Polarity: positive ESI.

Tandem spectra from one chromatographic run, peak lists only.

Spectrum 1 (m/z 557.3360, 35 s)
**dominant, above 50% of base peak** 239.159, 529.337
**intermediate, 10-50%** 70.069, 84.084, 86.098, 112.091, 115.090, 127.094, 138.063, 152.085, 153.142, 154.105, 155.085, 167.098, 169.112, 185.103, 197.102, 197.133, 217.142, 251.156, 256.186, 274.169, 296.187, 330.200, 349.216, 413.244, 530.346, 531.348
**minor, below 10%** 154.127, 186.117, 195.094, 216.046, 218.138, 279.149, 297.184, 557.330

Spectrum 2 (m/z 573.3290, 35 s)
**dominant, above 50% of base peak** 110.075, 112.092, 155.086, 169.115, 197.110
**intermediate, 10-50%** 70.069, 84.085, 116.077, 120.087, 127.093, 140.084, 154.105, 157.111, 178.140, 183.155, 211.151, 217.138, 223.164, 251.160, 263.147, 413.240, 414.246, 459.249, 476.268, 556.303, 573.329
**minor, below 10%** 130.091, 138.071, 152.083, 180.082, 198.109, 249.144, 250.160, 302.156, 384.167, 477.276

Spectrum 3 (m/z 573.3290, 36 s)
**dominant, above 50% of base peak** 169.113
**intermediate, 10-50%** 70.068, 110.075, 112.091, 116.074, 120.085, 127.090, 154.103, 155.086, 157.112, 178.139, 183.155, 197.109, 211.151, 217.137, 223.159, 251.155, 274.167, 413.243, 476.282, 556.299, 573.332
**minor, below 10%** 84.085, 86.098, 98.058, 129.108, 170.111, 206.133, 263.145, 350.215, 366.189, 430.268, 458.254, 459.245, 460.255, 530.300

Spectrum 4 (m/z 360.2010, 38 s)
**dominant, above 50% of base peak** 120.085
**intermediate, 10-50%** 136.046, 185.065, 217.143, 263.149
**minor, below 10%** 110.072, 116.070, 116.080, 121.098, 129.112, 130.065, 137.050, 140.114, 143.123, 144.084, 145.037, 155.132, 161.089, 171.052, 177.139, 189.090, 191.086, 191.156, 211.078, 213.073, 218.133, 218.146, 221.113, 224.063, 225.110, 244.107, 272.115, 272.161, 273.130, 313.087, 357.018

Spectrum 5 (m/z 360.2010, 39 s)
**dominant, above 50% of base peak** 70.069, 120.084
**intermediate, 10-50%** 72.083, 103.060, 116.074, 148.068
**minor, below 10%** 71.073, 84.048, 84.084, 86.103, 93.077, 96.087, 98.063, 102.057, 105.072, 121.083, 126.059, 130.052, 132.084, 135.035, 136.044, 141.111, 142.131, 151.090, 157.070, 159.089, 165.087, 169.105, 178.115, 185.060, 185.178, 210.054, 218.145, 263.142, 317.124, 329.177

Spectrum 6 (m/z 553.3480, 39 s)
**dominant, above 50% of base peak** 147.082, 244.137
**intermediate, 10-50%** 70.069, 130.054, 183.155, 195.081, 211.150, 227.110, 229.163, 296.143, 342.149, 439.209, 440.207
**minor, below 10%** 72.084, 86.100, 98.065, 115.090, 126.061, 136.082, 167.084, 169.140, 176.073, 184.116, 197.134, 200.049, 200.147, 212.109, 213.115, 245.148, 249.122, 292.211, 324.145, 326.216, 343.152, 438.225, 441.213

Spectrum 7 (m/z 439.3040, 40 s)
**dominant, above 50% of base peak** 70.069, 183.155
**intermediate, 10-50%** 86.100, 98.065, 116.075, 169.140, 184.159, 211.151, 229.161
**minor, below 10%** 84.046, 93.048, 110.077, 126.060, 129.110, 130.052, 137.071, 138.059, 147.084, 155.125, 170.144, 184.169, 197.138, 198.154, 213.084, 213.130, 227.111, 324.237, 326.213, 342.150

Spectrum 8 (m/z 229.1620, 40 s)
**dominant, above 50% of base peak** 70.069
**intermediate, 10-50%** 84.048, 84.084, 85.044, 99.061, 116.067, 144.084, 213.251
**minor, below 10%** 60.062, 68.052, 69.055, 69.073, 71.072, 71.092, 72.079, 73.065, 74.063, 81.060, 82.053, 82.069, 86.102, 95.068, 110.066, 115.055, 117.055, 127.088, 130.068, 138.138, 142.075, 154.065, 157.095, 167.116, 168.068, 183.085, 196.103, 214.166

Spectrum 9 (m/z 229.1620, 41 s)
**dominant, above 50% of base peak** 70.069
**intermediate, 10-50%** 71.065, 72.084, 84.047, 98.064, 99.061, 117.067, 144.091, 153.061
**minor, below 10%** 55.060, 68.053, 75.912, 81.034, 81.050, 82.064, 85.032, 85.105, 86.102, 88.048, 94.044, 100.080, 109.079, 110.026, 113.074, 115.058, 116.071, 118.072, 120.073, 128.060, 132.047, 141.106, 155.085, 158.060, 159.084, 165.109, 169.103

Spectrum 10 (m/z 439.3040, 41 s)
**dominant, above 50% of base peak** 70.069, 183.154
**intermediate, 10-50%** 86.100, 98.065, 116.075, 169.138, 211.151, 229.161
**minor, below 10%** 71.073, 85.041, 87.102, 98.027, 126.059, 130.058, 141.103, 147.082, 167.082, 167.160, 181.066, 183.119, 184.160, 212.154, 213.129, 227.102, 230.123, 230.157, 244.135

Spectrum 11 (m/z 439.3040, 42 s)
**dominant, above 50% of base peak** 70.069, 183.155
**intermediate, 10-50%** 86.101, 116.076, 169.140, 211.151, 229.162
**minor, below 10%** 84.084, 98.064, 126.059, 130.051, 138.092, 147.081, 155.124, 170.140, 184.160, 197.137, 209.100, 210.760, 213.085, 213.135, 227.113, 230.167, 244.135, 326.206

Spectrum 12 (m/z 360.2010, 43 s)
**dominant, above 50% of base peak** 70.069, 120.084
**intermediate, 10-50%** 116.075
**minor, below 10%** 72.083, 74.062, 84.050, 84.084, 86.100, 91.059, 98.066, 102.061, 103.057, 114.055, 114.095, 117.071, 121.087, 124.087, 126.060, 127.092, 129.112, 130.051, 136.048, 139.055, 145.065, 148.085, 156.086, 164.035, 170.076, 176.064, 199.191, 217.138, 221.121, 229.058, 263.152, 267.099, 267.126

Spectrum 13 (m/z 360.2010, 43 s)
**dominant, above 50% of base peak** 70.069, 120.085
**intermediate, 10-50%** 84.050, 86.100, 116.074, 121.090, 136.046
**minor, below 10%** 71.070, 72.089, 84.082, 88.037, 91.055, 99.092, 102.062, 103.057, 106.078, 110.077, 126.057, 126.099, 127.089, 133.068, 137.048, 139.085, 142.094, 153.072, 157.063, 168.144, 176.075, 182.101, 185.061, 197.090, 203.070, 214.016, 217.136, 224.151, 228.056

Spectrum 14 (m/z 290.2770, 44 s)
**dominant, above 50% of base peak** 88.080, 242.257
**intermediate, 10-50%** 118.092
**minor, below 10%** 70.067, 74.062, 76.061, 84.085, 91.057, 117.060, 120.085, 122.079, 127.025, 129.066, 130.054, 130.069, 132.048, 133.095, 135.104, 136.117, 143.171, 146.063, 159.061, 175.128, 176.135, 180.102, 192.051, 243.255, 243.271

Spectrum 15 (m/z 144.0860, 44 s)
**dominant, above 50% of base peak** 77.043, 115.059
**intermediate, 10-50%** 89.043, 91.058, 102.051, 103.058, 116.064, 117.061, 127.059, 128.055, 144.085
**minor, below 10%** 78.045, 84.050, 84.085, 90.050, 101.042, 104.062, 116.052, 117.076, 118.067, 126.049, 129.060, 142.071

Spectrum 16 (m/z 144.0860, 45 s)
**dominant, above 50% of base peak** 77.043, 115.059
**intermediate, 10-50%** 89.042, 91.058, 103.059, 116.061, 117.064, 127.059, 128.054, 142.070, 144.086
**minor, below 10%** 78.047, 84.086, 89.035, 90.049, 92.062, 101.043, 102.048, 118.066, 126.052, 129.063

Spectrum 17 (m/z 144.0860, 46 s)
**dominant, above 50% of base peak** 77.042, 115.058
**intermediate, 10-50%** 89.042, 91.059, 102.051, 103.059, 116.063, 117.064, 127.058, 128.054, 142.070, 144.086
**minor, below 10%** 65.041, 78.048, 84.049, 84.084, 90.049, 101.044, 102.033, 104.062, 118.069, 129.063

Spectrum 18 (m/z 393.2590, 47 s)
**dominant, above 50% of base peak** 393.256
**intermediate, 10-50%** 266.193
**minor, below 10%** 85.029, 88.025, 91.062, 105.038, 108.086, 110.073, 120.085, 121.090, 124.048, 129.105, 130.053, 141.076, 144.082, 147.050, 154.132, 157.095, 162.059, 176.115, 181.104, 182.076, 183.155, 201.122, 204.097, 216.080, 225.093, 231.136, 249.167, 264.152, 267.192, 279.180, 295.166, 321.046, 375.234, 376.220

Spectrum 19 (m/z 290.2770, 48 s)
**dominant, above 50% of base peak** 242.255
**intermediate, 10-50%** 118.090, 243.261
**minor, below 10%** 130.071, 244.259, 272.265, 290.278

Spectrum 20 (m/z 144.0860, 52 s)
**dominant, above 50% of base peak** 77.043, 115.059
**intermediate, 10-50%** 89.043, 90.049, 91.058, 101.042, 102.049, 103.058, 116.060, 117.064, 127.059, 128.056, 142.070, 144.085
**minor, below 10%** 65.042, 75.025, 78.045, 84.086, 92.063, 118.066, 118.080, 126.051, 129.060, 140.054, 141.062

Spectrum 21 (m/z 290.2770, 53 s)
**dominant, above 50% of base peak** 88.079, 242.256
**intermediate, 10-50%** 118.090, 243.260
**minor, below 10%** 74.066, 86.064, 91.057, 118.068, 119.097, 130.070, 136.076, 146.063, 149.118, 150.920, 158.068, 248.116, 272.264

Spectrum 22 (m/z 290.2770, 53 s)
**dominant, above 50% of base peak** 88.079, 242.257
**intermediate, 10-50%** 118.092, 243.262
**minor, below 10%** 74.064, 88.124, 89.082, 98.093, 100.081, 106.071, 115.065, 122.081, 130.070, 136.072, 144.087, 167.144, 228.236, 230.145, 232.112, 272.259

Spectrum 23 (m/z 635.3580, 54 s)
**dominant, above 50% of base peak** 217.126
**intermediate, 10-50%** 70.069, 314.181
**minor, below 10%** 86.101, 98.064, 120.068, 126.060, 167.122, 181.102, 183.155, 195.115, 199.117, 209.099, 218.129, 296.170, 315.187

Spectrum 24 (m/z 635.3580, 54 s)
**dominant, above 50% of base peak** 217.125
**intermediate, 10-50%** 70.068, 314.180
**minor, below 10%** 86.101, 98.063, 126.061, 167.125, 181.103, 183.156, 195.119, 199.113, 209.097, 211.150, 213.129, 218.126, 296.169, 315.180

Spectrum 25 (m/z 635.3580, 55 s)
**dominant, above 50% of base peak** 217.125, 314.181
**intermediate, 10-50%** 70.068
**minor, below 10%** 86.101, 98.064, 120.069, 126.060, 136.080, 181.105, 183.155, 195.119, 199.115, 209.097, 213.131, 218.127, 296.168, 315.182

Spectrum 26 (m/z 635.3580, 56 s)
**dominant, above 50% of base peak** 217.125, 314.181
**intermediate, 10-50%** 70.069
**minor, below 10%** 86.100, 98.064, 126.060, 136.083, 181.102, 183.155, 184.211, 195.119, 199.115, 218.128, 296.169, 315.180

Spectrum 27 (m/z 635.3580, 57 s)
**dominant, above 50% of base peak** 217.125, 314.180
**intermediate, 10-50%** 70.069
**minor, below 10%** 86.102, 98.065, 126.060, 136.081, 167.123, 181.104, 183.156, 195.119, 199.116, 211.148, 218.129, 294.187, 296.163, 315.182

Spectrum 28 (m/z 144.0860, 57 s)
**dominant, above 50% of base peak** 77.042, 115.058
**intermediate, 10-50%** 89.044, 91.058, 102.049, 103.058, 116.062, 117.062, 127.059, 128.053, 129.063, 144.086
**minor, below 10%** 76.030, 78.047, 90.049, 101.043, 104.053, 117.075, 118.068, 126.053, 142.069

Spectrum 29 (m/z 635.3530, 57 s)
**dominant, above 50% of base peak** 217.125
**intermediate, 10-50%** 70.068, 314.180
**minor, below 10%** 86.101, 98.064, 120.071, 126.059, 136.081, 181.106, 183.153, 195.119, 199.114, 209.096, 213.134, 218.129, 296.170, 315.177, 316.179

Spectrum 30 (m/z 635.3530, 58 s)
**dominant, above 50% of base peak** 217.125, 314.180
**intermediate, 10-50%** 70.069
**minor, below 10%** 86.100, 98.065, 126.060, 136.079, 181.103, 183.156, 184.210, 195.119, 199.113, 209.095, 213.133, 218.129, 296.163, 315.181, 391.239

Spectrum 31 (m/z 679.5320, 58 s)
**dominant, above 50% of base peak** 209.171, 210.156, 679.525
**intermediate, 10-50%** 182.160, 226.197, 326.288, 336.237, 435.343, 436.333, 452.370, 453.361, 552.460, 661.514
**minor, below 10%** 111.048, 128.076, 139.092, 183.161, 211.159, 227.183, 228.167, 308.276, 309.261, 327.289, 335.252, 337.227, 343.316, 454.353, 534.448, 553.463, 562.409, 662.518

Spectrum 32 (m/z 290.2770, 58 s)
**dominant, above 50% of base peak** 88.079, 242.256
**intermediate, 10-50%** 118.091, 243.258
**minor, below 10%** 74.062, 89.082, 118.083, 122.087, 136.036, 244.260, 272.272, 290.278

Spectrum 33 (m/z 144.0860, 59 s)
**dominant, above 50% of base peak** 77.043, 115.059, 144.085
**intermediate, 10-50%** 89.041, 90.050, 91.058, 101.044, 103.057, 116.064, 117.062, 127.059, 128.056, 142.070
**minor, below 10%** 75.025, 78.047, 102.042, 104.054, 105.960, 117.078, 117.135, 118.069, 126.052, 129.059, 141.065

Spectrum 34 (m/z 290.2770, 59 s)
**dominant, above 50% of base peak** 88.080, 242.255
**intermediate, 10-50%** 118.091
**minor, below 10%** 74.064, 89.082, 243.259

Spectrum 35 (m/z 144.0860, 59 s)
**dominant, above 50% of base peak** 77.043, 115.058
**intermediate, 10-50%** 89.041, 90.049, 91.058, 101.043, 102.050, 103.059, 116.064, 117.064, 127.059, 128.053, 129.059, 142.069, 144.086
**minor, below 10%** 62.021, 62.930, 74.019, 77.079, 78.048, 92.056, 103.096, 118.069, 126.052, 130.088

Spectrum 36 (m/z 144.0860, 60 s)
**dominant, above 50% of base peak** 77.042, 115.058
**intermediate, 10-50%** 89.043, 90.048, 91.058, 101.043, 102.050, 103.059, 116.057, 116.068, 117.066, 127.059, 128.055, 142.067, 144.085
**minor, below 10%** 75.025, 78.045, 78.052, 90.061, 104.051, 126.048, 129.060, 141.064

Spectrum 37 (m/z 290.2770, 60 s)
**dominant, above 50% of base peak** 88.080, 242.255
**intermediate, 10-50%** 118.091, 243.258
**minor, below 10%** 74.064, 89.082

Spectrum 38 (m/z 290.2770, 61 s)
**dominant, above 50% of base peak** 88.080, 242.255
**intermediate, 10-50%** 118.091, 243.258
**minor, below 10%** 74.064, 89.083

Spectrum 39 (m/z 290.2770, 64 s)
**dominant, above 50% of base peak** 88.080, 242.255
**intermediate, 10-50%** 118.091, 243.260
**minor, below 10%** 74.063, 89.083, 272.267

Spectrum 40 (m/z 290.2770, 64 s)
**dominant, above 50% of base peak** 88.080, 242.255
**intermediate, 10-50%** 118.091
**minor, below 10%** 74.065, 89.083, 243.260, 290.279
